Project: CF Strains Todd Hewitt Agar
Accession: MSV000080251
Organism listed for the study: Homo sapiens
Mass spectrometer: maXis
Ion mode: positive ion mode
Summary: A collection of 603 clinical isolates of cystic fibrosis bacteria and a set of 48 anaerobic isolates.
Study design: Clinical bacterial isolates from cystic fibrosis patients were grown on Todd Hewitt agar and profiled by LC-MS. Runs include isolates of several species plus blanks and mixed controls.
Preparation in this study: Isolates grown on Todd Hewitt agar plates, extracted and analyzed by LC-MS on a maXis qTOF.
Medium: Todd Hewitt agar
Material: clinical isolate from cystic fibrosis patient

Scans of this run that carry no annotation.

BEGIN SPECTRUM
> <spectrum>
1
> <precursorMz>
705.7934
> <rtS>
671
# ProductMz | rel. int.
117.089 | 1952
158.967 | 1240
175.130 | 1324
203.124 | 1391
226.954 | 1086
229.146 | 1936
257.155 | 1155
273.180 | 1562
293.209 | 1290
369.912 | 1120
394.238 | 1545
401.004 | 1205
563.502 | 9999
564.510 | 3632
565.516 | 1477
663.450 | 1732
672.790 | 1103
702.425 | 1205
END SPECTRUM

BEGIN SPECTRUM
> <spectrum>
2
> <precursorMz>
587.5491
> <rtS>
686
# ProductMz | rel. int.
134.024 | 449
154.087 | 482
158.967 | 449
162.045 | 465
165.927 | 498
182.897 | 441
188.114 | 489
216.920 | 666
226.951 | 1412
243.941 | 602
254.941 | 530
256.983 | 602
295.207 | 875
301.967 | 546
320.866 | 482
348.982 | 498
459.320 | 642
587.549 | 9999
END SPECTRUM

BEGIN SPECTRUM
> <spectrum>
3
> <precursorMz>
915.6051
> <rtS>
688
# ProductMz | rel. int.
74.992 | 1198
117.091 | 998
299.967 | 944
320.898 | 980
327.279 | 1125
339.090 | 1034
411.857 | 998
554.970 | 1089
569.046 | 1125
614.017 | 1125
656.850 | 1016
716.769 | 944
734.428 | 1089
756.518 | 1053
866.416 | 998
911.636 | 1034
913.631 | 1143
915.599 | 9999
END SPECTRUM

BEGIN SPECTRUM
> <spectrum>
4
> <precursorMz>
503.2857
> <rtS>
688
# ProductMz | rel. int.
47.002 | 1518
134.997 | 1633
145.104 | 1404
162.049 | 1433
162.997 | 1518
175.033 | 1748
183.061 | 1576
184.891 | 2837
186.892 | 1490
313.207 | 1576
399.240 | 1604
419.004 | 1633
457.281 | 4240
457.391 | 2063
457.531 | 1461
473.365 | 2035
501.356 | 3066
503.280 | 9999
END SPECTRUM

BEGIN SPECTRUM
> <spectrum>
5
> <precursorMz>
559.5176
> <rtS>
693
# ProductMz | rel. int.
172.983 | 881
175.033 | 946
200.949 | 1240
218.998 | 946
226.998 | 946
242.279 | 1093
304.143 | 1028
337.956 | 1060
343.168 | 897
343.250 | 914
354.981 | 1109
357.151 | 1109
479.857 | 929
514.361 | 979
515.319 | 1566
515.416 | 1011
517.350 | 881
559.513 | 9999
END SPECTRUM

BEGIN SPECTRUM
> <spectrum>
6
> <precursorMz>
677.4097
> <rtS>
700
# ProductMz | rel. int.
83.084 | 1577
87.046 | 1329
104.994 | 1216
171.038 | 1239
175.044 | 1216
176.066 | 1577
216.926 | 1487
218.914 | 1284
226.962 | 1216
248.216 | 1261
260.029 | 1261
337.152 | 1599
365.144 | 1329
372.156 | 1373
568.827 | 1239
631.405 | 1284
674.529 | 1734
677.404 | 9999
END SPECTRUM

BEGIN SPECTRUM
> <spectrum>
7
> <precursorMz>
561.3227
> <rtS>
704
# ProductMz | rel. int.
252.279 | 1373
282.292 | 1258
299.320 | 1578
318.233 | 1121
329.239 | 1121
331.211 | 1396
441.859 | 1030
443.415 | 1121
455.433 | 1053
459.106 | 1258
515.320 | 2242
516.314 | 1075
536.856 | 2585
558.958 | 1121
559.382 | 7480
559.515 | 4484
559.597 | 1236
561.326 | 9999
END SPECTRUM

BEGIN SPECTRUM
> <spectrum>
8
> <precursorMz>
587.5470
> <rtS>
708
# ProductMz | rel. int.
90.974 | 986
195.075 | 1048
235.244 | 1110
269.035 | 940
274.913 | 1186
282.156 | 1741
418.244 | 2851
419.244 | 1032
474.313 | 9999
474.527 | 986
475.312 | 2387
476.324 | 1171
501.016 | 1001
530.371 | 4082
531.445 | 925
554.359 | 925
565.408 | 1094
587.544 | 8276
END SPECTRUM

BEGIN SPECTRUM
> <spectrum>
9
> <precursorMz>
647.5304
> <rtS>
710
# ProductMz | rel. int.
137.065 | 384
156.112 | 482
175.044 | 384
216.927 | 989
244.049 | 462
312.042 | 377
343.131 | 430
391.294 | 664
448.185 | 404
450.532 | 430
568.371 | 404
602.386 | 391
608.419 | 9999
609.418 | 3567
610.422 | 384
610.440 | 619
645.492 | 482
647.524 | 827
END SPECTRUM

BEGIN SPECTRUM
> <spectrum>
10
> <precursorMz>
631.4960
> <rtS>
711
# ProductMz | rel. int.
158.975 | 1295
184.050 | 1295
206.891 | 1295
209.243 | 1487
219.099 | 1583
226.950 | 3213
258.260 | 1439
474.317 | 9999
475.317 | 1511
530.374 | 5009
531.383 | 2086
585.525 | 2062
586.442 | 6259
587.438 | 1847
589.432 | 1415
628.739 | 1726
629.091 | 1295
629.428 | 1511
END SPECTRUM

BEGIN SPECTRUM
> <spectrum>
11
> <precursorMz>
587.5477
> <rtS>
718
# ProductMz | rel. int.
90.973 | 1623
107.968 | 2176
134.999 | 1052
149.021 | 1052
163.000 | 1107
175.039 | 1439
176.066 | 1144
216.922 | 1660
226.965 | 1421
304.979 | 1107
389.272 | 1070
418.250 | 1882
419.260 | 1273
520.991 | 1070
521.236 | 1070
530.379 | 2344
545.359 | 1088
587.544 | 9999
END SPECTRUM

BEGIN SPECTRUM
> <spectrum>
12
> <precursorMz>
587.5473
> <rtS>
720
# ProductMz | rel. int.
80.949 | 1243
132.987 | 1435
163.051 | 998
175.039 | 963
184.891 | 1068
216.921 | 2084
226.947 | 1051
316.081 | 1138
397.195 | 1068
401.231 | 1278
429.304 | 1068
443.326 | 1016
456.218 | 1016
474.302 | 1401
512.456 | 963
520.266 | 981
585.524 | 1435
587.547 | 9999
END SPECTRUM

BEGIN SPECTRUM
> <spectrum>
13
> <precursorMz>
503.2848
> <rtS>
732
# ProductMz | rel. int.
90.977 | 1262
118.061 | 1102
162.049 | 1402
175.031 | 1122
213.009 | 1062
229.795 | 1082
243.938 | 1042
252.876 | 2666
298.022 | 1082
398.675 | 1102
399.231 | 1583
433.007 | 1262
437.197 | 1783
457.276 | 1904
458.323 | 1062
459.392 | 1062
501.432 | 1804
503.280 | 9999
END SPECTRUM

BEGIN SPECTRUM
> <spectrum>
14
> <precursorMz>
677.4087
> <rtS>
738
# ProductMz | rel. int.
178.905 | 1393
203.131 | 1416
216.168 | 1233
217.923 | 1256
219.923 | 1416
226.953 | 1804
227.951 | 1416
237.228 | 1598
312.033 | 1484
344.182 | 1416
377.135 | 1256
455.866 | 1758
551.331 | 1256
590.667 | 1278
631.408 | 2580
675.454 | 1416
675.555 | 1346
677.415 | 9999
END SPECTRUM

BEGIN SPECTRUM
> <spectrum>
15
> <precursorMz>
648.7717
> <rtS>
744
# ProductMz | rel. int.
77.915 | 6135
137.071 | 9999
215.145 | 6135
218.920 | 7829
226.946 | 9438
245.168 | 7829
276.955 | 6889
289.872 | 5943
305.872 | 5943
311.018 | 7172
331.203 | 6039
371.236 | 6418
396.039 | 6039
415.021 | 5943
554.375 | 6418
581.441 | 5756
630.843 | 5756
648.767 | 5852
END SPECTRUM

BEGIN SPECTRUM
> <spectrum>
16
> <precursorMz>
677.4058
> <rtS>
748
# ProductMz | rel. int.
95.091 | 1333
137.046 | 1540
176.067 | 2046
200.943 | 1471
200.963 | 1356
218.919 | 2160
221.088 | 1747
252.873 | 2184
258.118 | 1494
336.922 | 1379
343.043 | 1517
507.974 | 1517
520.900 | 1426
561.492 | 1402
608.378 | 1448
619.540 | 1379
675.518 | 2345
677.404 | 9999
END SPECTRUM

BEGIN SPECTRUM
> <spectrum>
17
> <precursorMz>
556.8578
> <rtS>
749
# ProductMz | rel. int.
90.978 | 4926
107.972 | 5000
133.082 | 4565
148.033 | 4057
150.976 | 4057
158.131 | 5146
176.073 | 5434
177.107 | 5073
200.958 | 4057
216.924 | 7172
226.951 | 9999
286.982 | 4348
320.951 | 4926
329.238 | 4709
352.895 | 4782
352.989 | 4204
353.912 | 4855
366.821 | 4421
END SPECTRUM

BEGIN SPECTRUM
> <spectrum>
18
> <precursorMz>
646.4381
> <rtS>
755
# ProductMz | rel. int.
117.092 | 9999
118.093 | 3635
137.071 | 5937
158.974 | 3940
174.938 | 3454
177.072 | 4060
186.123 | 3940
258.160 | 4060
308.831 | 3454
310.072 | 3818
316.207 | 4121
329.234 | 3635
354.907 | 3635
356.214 | 4182
423.258 | 3635
532.313 | 3818
591.389 | 4787
612.976 | 3515
END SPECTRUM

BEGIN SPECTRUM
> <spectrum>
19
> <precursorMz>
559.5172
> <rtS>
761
# ProductMz | rel. int.
87.981 | 1388
90.978 | 1731
135.031 | 1328
162.050 | 1328
175.154 | 1328
176.063 | 1227
184.900 | 1307
216.924 | 1791
254.982 | 1750
275.201 | 1409
281.326 | 1288
296.971 | 1288
377.266 | 1307
515.321 | 1750
515.366 | 1267
516.330 | 1691
541.966 | 1247
559.518 | 9999
END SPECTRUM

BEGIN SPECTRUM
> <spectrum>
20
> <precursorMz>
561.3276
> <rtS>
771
# ProductMz | rel. int.
62.001 | 977
140.070 | 921
153.085 | 1147
159.964 | 940
169.047 | 940
226.116 | 883
359.104 | 921
427.392 | 902
447.952 | 1015
458.289 | 1260
515.382 | 902
516.370 | 865
517.315 | 865
559.386 | 2124
559.437 | 1015
559.526 | 2575
559.635 | 883
561.325 | 9999
END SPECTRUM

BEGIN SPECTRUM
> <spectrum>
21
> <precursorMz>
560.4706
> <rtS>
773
# ProductMz | rel. int.
146.983 | 7042
162.060 | 9999
175.031 | 6621
205.997 | 7184
216.924 | 7042
226.958 | 9157
283.160 | 6055
337.836 | 5917
386.184 | 6901
425.491 | 9440
503.438 | 5634
515.318 | 6763
515.422 | 6621
519.261 | 6055
523.496 | 5493
524.392 | 5634
536.364 | 8033
558.488 | 6055
END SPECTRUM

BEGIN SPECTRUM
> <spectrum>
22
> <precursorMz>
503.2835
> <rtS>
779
# ProductMz | rel. int.
162.049 | 2020
169.065 | 1020
175.032 | 1470
184.888 | 1081
186.886 | 1061
221.127 | 1183
233.984 | 939
313.002 | 918
320.855 | 918
341.197 | 1285
399.247 | 939
444.046 | 1306
457.271 | 1959
457.312 | 1857
458.269 | 959
459.280 | 1245
501.345 | 1551
503.281 | 9999
END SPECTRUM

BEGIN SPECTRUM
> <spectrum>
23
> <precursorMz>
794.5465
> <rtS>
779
# ProductMz | rel. int.
130.097 | 2251
130.159 | 2446
158.964 | 1428
388.950 | 1407
440.200 | 1579
495.264 | 2295
496.259 | 1515
496.297 | 2337
551.328 | 3615
552.330 | 1579
592.306 | 2057
607.386 | 7465
607.435 | 2013
608.397 | 4545
609.389 | 1493
663.455 | 9999
664.453 | 7187
665.451 | 2553
END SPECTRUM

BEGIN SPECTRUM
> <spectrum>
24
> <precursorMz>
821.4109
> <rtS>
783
# ProductMz | rel. int.
117.091 | 671
158.151 | 641
186.129 | 536
203.145 | 584
218.919 | 575
221.142 | 517
310.984 | 565
469.270 | 575
528.945 | 498
539.914 | 536
581.788 | 603
633.734 | 517
663.467 | 565
685.437 | 9999
685.577 | 1102
686.445 | 4731
687.443 | 1274
753.540 | 641
END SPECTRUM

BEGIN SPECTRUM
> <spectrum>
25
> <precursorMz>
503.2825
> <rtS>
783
# ProductMz | rel. int.
95.085 | 1489
126.028 | 1222
158.967 | 889
175.039 | 978
176.067 | 2578
184.885 | 1444
320.859 | 1311
325.294 | 1533
400.237 | 1999
403.220 | 1222
415.232 | 1466
455.366 | 889
457.279 | 889
458.290 | 1866
459.204 | 867
459.272 | 1000
501.406 | 933
503.285 | 9999
END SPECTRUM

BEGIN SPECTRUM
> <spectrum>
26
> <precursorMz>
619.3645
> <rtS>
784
# ProductMz | rel. int.
106.971 | 1976
158.959 | 1119
160.036 | 1643
162.052 | 1904
203.125 | 1119
210.048 | 1310
243.099 | 1238
264.775 | 1333
313.988 | 1142
353.232 | 1262
385.207 | 1476
556.571 | 1881
573.358 | 2834
594.431 | 1190
594.901 | 1476
595.401 | 1238
616.577 | 1666
619.365 | 9999
END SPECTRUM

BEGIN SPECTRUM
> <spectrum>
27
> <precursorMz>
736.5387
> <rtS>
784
# ProductMz | rel. int.
226.955 | 5047
233.173 | 5133
264.924 | 5133
349.275 | 4956
373.157 | 4956
449.769 | 5497
450.904 | 5588
451.166 | 5224
467.191 | 4775
496.254 | 5133
607.382 | 9999
643.568 | 5497
663.445 | 5947
669.505 | 5674
689.464 | 4775
691.924 | 5588
695.476 | 5856
733.985 | 5406
END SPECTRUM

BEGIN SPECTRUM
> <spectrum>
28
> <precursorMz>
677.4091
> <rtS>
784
# ProductMz | rel. int.
157.100 | 328
439.202 | 2044
495.265 | 7543
496.271 | 1398
551.329 | 9999
552.333 | 2361
607.390 | 7304
607.465 | 361
608.393 | 2827
663.451 | 5751
664.458 | 2209
677.409 | 1311
END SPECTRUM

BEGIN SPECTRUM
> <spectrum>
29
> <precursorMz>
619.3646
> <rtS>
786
# ProductMz | rel. int.
115.088 | 1192
155.177 | 1412
184.883 | 1126
188.968 | 1302
208.888 | 994
216.926 | 1037
220.072 | 1545
224.971 | 905
254.871 | 883
284.810 | 1545
299.966 | 905
376.964 | 1346
573.339 | 927
579.409 | 1148
615.567 | 905
616.588 | 2053
617.588 | 1434
619.363 | 9999
END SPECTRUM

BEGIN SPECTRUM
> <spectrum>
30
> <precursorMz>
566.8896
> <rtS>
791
# ProductMz | rel. int.
90.976 | 3200
128.957 | 1293
152.061 | 1034
158.966 | 6362
162.055 | 1074
168.985 | 1093
175.950 | 1034
226.952 | 9999
226.985 | 1332
267.285 | 1173
279.898 | 1093
284.292 | 1053
284.902 | 1432
291.876 | 1372
294.938 | 1153
481.318 | 1093
537.299 | 1133
563.333 | 1351
END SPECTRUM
